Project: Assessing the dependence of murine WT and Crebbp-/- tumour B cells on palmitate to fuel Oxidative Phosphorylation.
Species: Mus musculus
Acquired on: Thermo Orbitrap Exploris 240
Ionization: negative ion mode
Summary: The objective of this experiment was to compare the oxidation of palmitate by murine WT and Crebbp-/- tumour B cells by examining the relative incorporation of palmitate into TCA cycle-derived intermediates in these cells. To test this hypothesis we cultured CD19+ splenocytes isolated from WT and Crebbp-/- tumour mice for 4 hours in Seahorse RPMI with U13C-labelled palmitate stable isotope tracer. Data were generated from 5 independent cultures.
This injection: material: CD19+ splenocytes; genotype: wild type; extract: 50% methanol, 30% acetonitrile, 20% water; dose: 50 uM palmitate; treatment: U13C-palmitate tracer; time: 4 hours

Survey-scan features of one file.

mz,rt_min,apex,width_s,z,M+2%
673.766,15.39,4.1e5,6,1,-
726.748,15.39,3.0e5,6,1,-
640.779,15.39,2.7e5,6,1,-
693.761,15.39,2.3e5,7,1,-
779.730,15.39,2.3e5,5,-,-
746.743,15.39,2.0e5,5,-,-
832.712,15.39,1.8e5,6,-,-
799.725,15.39,1.5e5,5,-,-
830.050,15.39,1.3e5,6,-,-
715.756,15.39,1.2e5,8,-,-
768.738,15.39,9.6e4,6,-,-
757.748,15.39,8.3e4,6,-,-
821.721,15.39,7.7e4,5,-,-
727.249,15.39,6.0e4,6,2,-
115.004,15.39,5.7e4,22,-,-
651.783,15.39,5.6e4,5,-,-
674.268,15.39,5.5e4,4,-,-
121.041,15.39,3.8e4,40,-,-
375.869,15.40,6.1e5,7,-,-
840.699,15.40,4.5e5,6,-,-
620.784,15.40,3.9e5,6,1,-
734.735,15.40,3.0e5,5,-,-
567.801,15.40,2.3e5,7,-,-
587.798,15.40,2.0e5,5,-,-
662.774,15.40,1.5e5,6,-,-
461.837,15.40,1.3e5,7,-,-
754.730,15.40,1.2e5,4,-,-
609.792,15.40,1.2e5,5,-,-
787.717,15.40,1.1e5,5,-,-
409.357,15.40,8.0e4,6,-,-
712.753,15.40,6.4e4,5,-,-
818.715,15.40,6.4e4,4,-,-
376.371,15.40,5.6e4,5,-,-
776.725,15.40,5.5e4,4,-,-
621.285,15.40,5.3e4,5,-,-
355.873,15.42,6.6e5,7,1,-
628.770,15.42,5.0e5,6,1,-
522.806,15.42,4.8e5,7,-,-
562.799,15.42,2.6e5,7,-,-
681.753,15.42,2.4e5,5,-,-
575.788,15.42,1.5e5,4,-,-
648.766,15.42,1.4e5,5,-,-
701.748,15.42,1.4e5,5,-,-
595.784,15.42,1.2e5,5,-,-
670.762,15.42,1.1e5,5,-,-
500.824,15.42,1.0e5,7,-,-
342.883,15.42,1.0e5,6,-,-
668.763,15.42,6.4e4,5,-,-
606.789,15.42,5.6e4,4,-,-
458.831,15.42,4.2e4,5,-,-
456.834,15.44,5.7e5,7,-,-
363.860,15.44,3.6e5,6,-,-
383.856,15.44,2.5e5,6,-,-
856.673,15.44,2.4e5,6,-,-
750.709,15.44,2.2e5,5,-,-
636.757,15.44,1.5e5,4,-,-
469.824,15.44,1.3e5,5,-,-
583.775,15.44,1.2e5,4,-,-
689.740,15.44,1.1e5,5,-,-
284.898,15.44,1.0e5,7,-,-
656.752,15.44,9.5e4,4,-,-
709.734,15.44,8.7e4,4,-,-
611.758,15.44,8.5e4,4,-,-
302.891,15.44,7.7e4,5,-,-
664.739,15.44,7.0e4,4,-,-
356.374,15.44,6.7e4,5,-,-
803.692,15.44,6.0e4,4,-,-
86.043,15.44,5.2e4,272,-,-
678.749,15.44,4.9e4,4,-,-
417.344,15.44,4.9e4,5,-,-
394.860,15.44,4.0e4,5,-,-
424.829,15.45,3.4e5,6,1,-
644.744,15.45,3.1e5,5,-,-
194.906,15.45,1.8e5,3,-,-
578.773,15.45,1.7e5,6,-,-
872.647,15.45,1.5e5,5,-,-
766.683,15.45,1.4e5,5,-,-
477.811,15.45,1.0e5,4,-,-
485.798,15.45,9.8e4,5,-,-
599.749,15.45,9.6e4,4,-,-
591.762,15.45,9.4e4,4,-,-
288.896,15.45,8.3e4,7,-,-
619.745,15.45,6.6e4,4,-,-
622.763,15.45,5.5e4,4,-,-
580.769,15.45,5.4e4,4,-,-
758.696,15.45,4.4e4,4,-,-
540.778,15.45,4.2e4,5,-,-
328.888,15.45,4.1e4,6,-,-
472.808,15.47,3.9e5,6,-,-
538.780,15.47,3.7e5,5,-,-
660.718,15.47,2.3e5,5,-,-
371.847,15.47,2.2e5,6,1,-
206.911,15.47,2.0e5,12,-,-
516.798,15.47,1.5e5,6,-,-
594.747,15.47,1.5e5,5,-,-
888.621,15.47,1.1e5,5,-,-
391.843,15.47,1.1e5,5,-,-
652.731,15.47,1.0e5,4,-,-
607.736,15.47,7.7e4,4,-,-
638.737,15.47,6.0e4,7,-,-
410.834,15.47,5.7e4,9,-,-
721.688,15.47,4.5e4,7,-,-
474.806,15.47,4.2e4,5,-,-
366.844,15.48,6.7e5,8,-,-
554.754,15.48,2.6e5,7,-,-
440.803,15.48,2.5e5,5,1,-
488.782,15.48,2.5e5,8,-,-
532.772,15.48,1.8e5,7,-,-
676.692,15.48,1.4e5,6,-,-
782.657,15.48,1.3e5,5,-,-
379.834,15.48,1.3e5,6,-,-
668.706,15.48,1.0e5,4,-,-
493.785,15.48,1.0e5,5,-,-
368.842,15.48,9.1e4,8,-,-
399.830,15.48,8.0e4,5,-,-
615.723,15.48,7.4e4,6,-,-
490.781,15.48,6.2e4,7,-,-
800.630,15.48,5.1e4,6,-,-
665.701,15.48,4.9e4,6,-,-
502.771,15.48,4.5e4,6,-,-
776.649,15.48,4.4e4,7,-,-
344.862,15.48,4.4e4,11,-,-
716.684,15.48,4.3e4,6,-,-
616.755,15.48,3.9e4,7,-,-
384.816,15.50,1.1e5,21,-,-
798.631,15.50,1.1e5,7,-,-
610.721,15.50,1.0e5,7,-,-
426.808,15.50,1.0e5,18,-,-
387.821,15.50,9.7e4,5,-,-
184.929,15.50,8.9e4,13,-,-
180.932,15.50,8.9e4,12,-,-
654.711,15.50,8.2e4,6,-,-
501.772,15.50,7.3e4,7,-,-
632.729,15.50,7.0e4,7,-,-
509.759,15.50,6.4e4,7,-,-
556.752,15.50,4.5e4,7,-,-
678.690,15.50,4.2e4,6,-,-
161.957,15.50,4.1e4,16,-,-
407.817,15.50,4.0e4,6,-,-
734.657,15.50,3.9e4,5,-,-
388.852,15.50,3.5e4,7,-,-
448.790,15.51,6.6e5,8,1,21
570.728,15.51,2.3e5,7,-,-
548.746,15.51,1.9e5,18,1,28
814.605,15.51,1.2e5,7,1,50
692.666,15.51,1.1e5,7,-,-
670.685,15.51,1.1e5,8,-,-
626.695,15.51,7.2e4,11,-,-
572.726,15.51,6.2e4,7,-,-
506.754,15.51,5.7e4,7,-,-
694.665,15.51,4.9e4,6,-,-
684.679,15.51,4.6e4,5,-,-
612.717,15.51,3.6e4,5,-,-
745.650,15.51,3.5e4,6,-,-
382.818,15.53,5.7e5,19,-,-
464.764,15.53,5.3e5,17,-,-
586.702,15.53,2.0e5,15,-,-
504.757,15.53,1.8e5,19,-,-
466.761,15.53,1.4e5,17,-,-
456.777,15.53,1.1e5,10,1,-
93.001,15.53,1.1e5,638,-,-
686.659,15.53,1.1e5,12,-,-
830.579,15.53,1.0e5,14,-,-
708.640,15.53,8.5e4,15,1,57
648.703,15.53,8.5e4,15,-,-
770.641,15.53,6.5e4,5,-,-
832.577,15.53,5.9e4,9,-,-
117.963,15.53,5.7e4,13,-,-
517.746,15.53,4.8e4,6,-,-
642.669,15.53,4.6e4,15,-,-
628.692,15.53,4.4e4,6,-,-
125.024,15.53,3.7e4,240,-,-
700.653,15.53,3.7e4,6,-,-
648.670,15.53,3.6e4,5,-,-
222.885,15.54,4.3e5,12,-,-
278.852,15.54,2.5e5,14,-,-
400.790,15.54,1.3e5,15,-,-
119.002,15.54,9.0e4,13,-,-
130.975,15.54,8.3e4,14,-,-
545.742,15.54,6.4e4,9,1,-
495.764,15.54,5.3e4,14,-,-
196.906,15.54,5.1e4,10,-,-
792.623,15.54,5.0e4,13,-,-
748.658,15.54,4.7e4,12,-,-
688.657,15.54,3.9e4,12,-,-
607.710,15.54,3.7e4,6,-,-
360.836,15.54,3.6e4,13,-,-
534.751,15.54,3.5e4,9,-,-
200.942,15.56,4.3e5,14,-,-
156.952,15.56,3.9e5,13,-,-
116.929,15.56,3.5e5,6,-,-
140.940,15.56,1.7e5,12,-,-
304.870,15.56,1.3e5,15,-,-
141.974,15.56,1.1e5,13,-,-
221.891,15.56,7.7e4,11,-,-
205.917,15.56,6.6e4,12,-,-
282.888,15.56,5.4e4,11,-,-
395.807,15.56,3.9e4,17,-,-
202.940,15.56,3.7e4,13,-,-
488.808,15.56,3.4e4,18,-,-
442.782,15.58,1.8e5,13,-,-
520.730,15.58,1.4e5,15,-,-
404.826,15.58,9.8e4,17,-,-
846.553,15.58,8.8e4,12,-,-
588.700,15.58,7.2e4,14,-,-
626.720,15.58,6.4e4,14,-,-
553.729,15.58,5.1e4,11,-,-
848.551,15.58,4.9e4,13,-,-
222.891,15.58,4.4e4,14,-,-
254.872,15.58,4.4e4,8,-,-
110.001,15.58,4.3e4,12,-,-
726.675,15.58,4.2e4,15,-,-
864.525,15.58,4.0e4,9,-,-
614.698,15.58,4.0e4,10,-,-
473.750,15.58,3.8e4,11,-,-
615.697,15.58,3.8e4,9,-,-
596.720,15.58,3.7e4,8,-,-
127.051,15.58,3.7e4,255,-,-
603.707,15.58,3.6e4,8,-,-
465.764,15.58,3.5e4,14,-,-
358.799,15.59,6.4e5,12,1,29
154.915,15.59,6.3e5,11,-,-
398.792,15.59,4.5e5,15,1,-
480.738,15.59,4.4e5,12,-,-
118.958,15.59,3.6e5,14,-,-
292.828,15.59,3.1e5,11,-,-
320.844,15.59,3.0e5,12,-,-
336.818,15.59,2.8e5,9,-,-
194.908,15.59,2.4e5,7,-,-
414.766,15.59,2.3e5,12,-,-
496.712,15.59,2.0e5,9,-,-
374.773,15.59,1.9e5,8,-,-
580.694,15.59,1.7e5,11,-,-
420.800,15.59,1.7e5,12,-,-
458.756,15.59,1.6e5,8,-,-
482.735,15.59,1.6e5,12,-,-
74.968,15.59,1.6e5,13,-,-
602.676,15.59,1.4e5,13,-,-
200.903,15.59,1.1e5,11,-,-
436.774,15.59,1.1e5,8,-,-
216.916,15.59,1.1e5,12,-,-
156.914,15.59,1.1e5,10,-,-
642.695,15.59,9.9e4,10,-,-
724.614,15.59,9.6e4,12,-,-
416.764,15.59,9.2e4,9,-,-
498.709,15.59,9.2e4,8,-,-
542.738,15.59,8.9e4,10,-,-
338.815,15.59,8.7e4,10,-,-
260.906,15.59,8.0e4,9,-,-
520.756,15.59,7.9e4,10,-,-
172.926,15.59,7.8e4,9,-,-
566.718,15.59,7.4e4,14,-,-
582.692,15.59,6.6e4,10,-,-
862.527,15.59,6.5e4,9,-,-
504.782,15.59,6.3e4,13,-,-
376.771,15.59,6.1e4,9,-,-
824.571,15.59,6.1e4,10,-,-
604.674,15.59,5.9e4,12,-,-
786.614,15.59,5.9e4,10,-,-
298.862,15.59,5.9e4,9,-,-
322.842,15.59,5.7e4,15,-,-
472.751,15.59,5.6e4,12,-,-
704.631,15.59,5.4e4,8,-,-
438.771,15.59,4.9e4,8,-,-
503.751,15.59,4.8e4,12,-,-
808.597,15.59,4.7e4,14,-,-
645.698,15.59,4.5e4,11,-,-
802.589,15.59,4.3e4,11,-,-
595.720,15.59,4.2e4,9,-,-
682.649,15.59,4.2e4,6,-,-
156.991,15.59,4.1e4,11,-,-
554.728,15.59,4.0e4,9,-,-
653.686,15.59,3.7e4,8,-,-
544.736,15.59,3.6e4,12,-,-
622.686,15.59,3.5e4,7,-,-
511.738,15.59,3.5e4,8,-,-
564.720,15.61,2.0e5,15,-,-
702.633,15.61,9.2e4,11,-,-
618.650,15.61,8.0e4,8,-,-
129.019,15.61,7.2e4,240,-,-
680.650,15.61,6.7e4,9,-,-
558.712,15.61,6.4e4,10,-,-
764.632,15.61,5.2e4,8,-,-
526.764,15.61,4.9e4,15,-,-
658.669,15.61,4.8e4,9,-,-
444.780,15.61,4.7e4,13,-,-
726.613,15.61,4.7e4,10,-,-
561.716,15.61,4.6e4,9,-,-
620.713,15.61,4.5e4,8,-,-
562.716,15.61,4.5e4,6,-,-
840.545,15.61,4.2e4,7,-,-
422.798,15.61,4.2e4,11,-,-
238.898,15.61,3.4e4,8,-,-
512.737,15.61,3.3e4,7,-,-
664.677,15.62,1.1e5,12,1,40
294.826,15.62,9.2e4,11,-,-
536.704,15.62,7.2e4,12,-,-
596.668,15.62,7.0e4,8,-,-
460.753,15.62,6.1e4,11,-,-
740.588,15.62,5.1e4,10,-,-
474.730,15.62,5.0e4,8,-,-
718.607,15.62,4.4e4,9,-,-
536.730,15.62,3.8e4,9,-,-
604.706,15.62,3.6e4,10,-,-
522.754,15.62,3.5e4,10,-,-
172.917,15.64,8.3e4,16,-,-
522.728,15.64,4.6e4,13,-,-
430.740,15.64,4.6e4,9,-,-
604.739,15.64,3.4e4,10,-,-
194.908,15.70,1.1e5,6,-,-
115.004,15.70,5.7e4,8,-,-
298.877,15.72,3.8e4,15,-,-
204.913,15.75,6.4e5,19,-,-
440.803,15.75,6.8e4,9,-,-
594.747,15.75,4.0e4,11,-,-
94.993,15.77,3.7e5,30,-,-
379.833,15.77,4.0e4,7,-,-
432.816,15.78,3.3e5,15,-,-
554.754,15.78,1.2e5,12,-,-
434.813,15.78,4.2e4,16,-,-
516.798,15.78,3.9e4,11,-,-
404.841,15.78,3.8e4,10,-,-
429.807,15.78,3.3e4,13,-,-
426.799,15.80,5.3e4,19,-,-
360.827,15.80,4.3e4,21,-,-
362.828,15.80,4.2e4,20,-,-
96.970,15.82,4.1e5,44,-,-
472.808,15.82,1.1e5,14,-,-
371.846,15.82,4.1e4,11,-,-
402.820,15.82,3.9e4,17,-,-
660.719,15.82,3.6e4,11,-,-
310.878,15.83,4.7e5,19,-,-
228.932,15.83,4.2e5,48,-,-
162.960,15.83,3.8e5,10,-,-
416.842,15.83,3.1e5,11,-,-
350.870,15.83,3.1e5,19,-,-
334.896,15.83,1.7e5,16,-,-
294.904,15.83,1.5e5,36,-,-
400.868,15.83,1.2e5,9,-,-
456.834,15.83,1.0e5,12,-,-
268.924,15.83,9.5e4,30,-,-
538.780,15.83,8.7e4,11,-,-
424.828,15.83,6.5e4,7,-,-
522.806,15.83,6.5e4,7,-,-
644.745,15.83,5.6e4,7,-,-
284.898,15.83,4.2e4,17,-,-
363.859,15.83,4.0e4,9,-,-
216.931,15.83,4.0e4,27,-,-
312.914,15.83,3.9e4,39,-,-
312.876,15.83,3.6e4,17,-,-
421.819,15.83,3.6e4,8,-,-
440.860,15.83,3.5e4,6,-,-
391.843,15.83,3.4e4,4,-,-
578.773,15.83,3.4e4,9,-,-
91.022,15.85,4.9e5,18,-,-
188.939,15.85,1.9e5,59,-,-
282.903,15.85,5.5e4,23,-,-
206.950,15.85,4.7e4,46,-,-
296.856,15.85,3.9e4,23,-,-
116.929,15.86,3.6e5,4,-,-
262.904,15.88,3.6e4,27,-,-
287.993,15.90,4.1e4,23,-,-
174.918,15.90,4.0e4,30,-,-
240.890,15.91,7.2e4,29,-,-
346.854,15.91,3.8e4,23,-,-
327.985,15.95,6.6e4,31,-,-
280.882,15.95,5.2e4,25,-,-
410.825,15.95,5.1e4,25,-,-
344.853,15.96,6.3e4,29,-,-
238.889,15.98,8.7e4,31,-,-
80.965,15.99,7.3e5,21,-,-
278.882,15.99,6.4e4,35,-,-
393.957,15.99,4.9e4,28,-,-
162.960,16.01,3.3e5,39,-,-
200.957,16.08,6.3e4,104,-,-
266.929,16.11,4.7e4,56,-,-
96.970,16.13,4.6e5,24,-,-
116.929,16.14,6.5e5,5,-,-
117.929,16.14,7.1e4,7,-,-
246.930,16.14,6.3e4,166,-,-
103.999,16.16,4.3e4,217,-,-
169.098,16.18,3.9e5,51,-,-
120.972,16.18,6.7e4,227,-,-
264.908,16.21,4.6e4,66,-,-
328.879,16.23,6.4e4,99,-,-
234.945,16.23,6.0e4,135,-,-
222.915,16.24,1.5e5,202,-,-
96.970,16.26,4.7e5,13,-,-
224.916,16.26,8.1e4,74,-,-
165.058,16.28,5.8e4,6,-,-
195.906,16.29,4.3e5,4,-,-
117.929,16.29,1.5e5,4,-,-
272.883,16.29,1.3e5,4,-,-
192.911,16.29,1.2e5,6,-,-
416.842,16.29,1.0e5,4,-,-
326.852,16.29,1.0e5,4,-,-
220.887,16.29,9.3e4,4,-,-
432.816,16.29,7.3e4,5,-,-
158.944,16.33,5.6e4,110,-,-
172.958,16.34,4.0e5,30,-,-
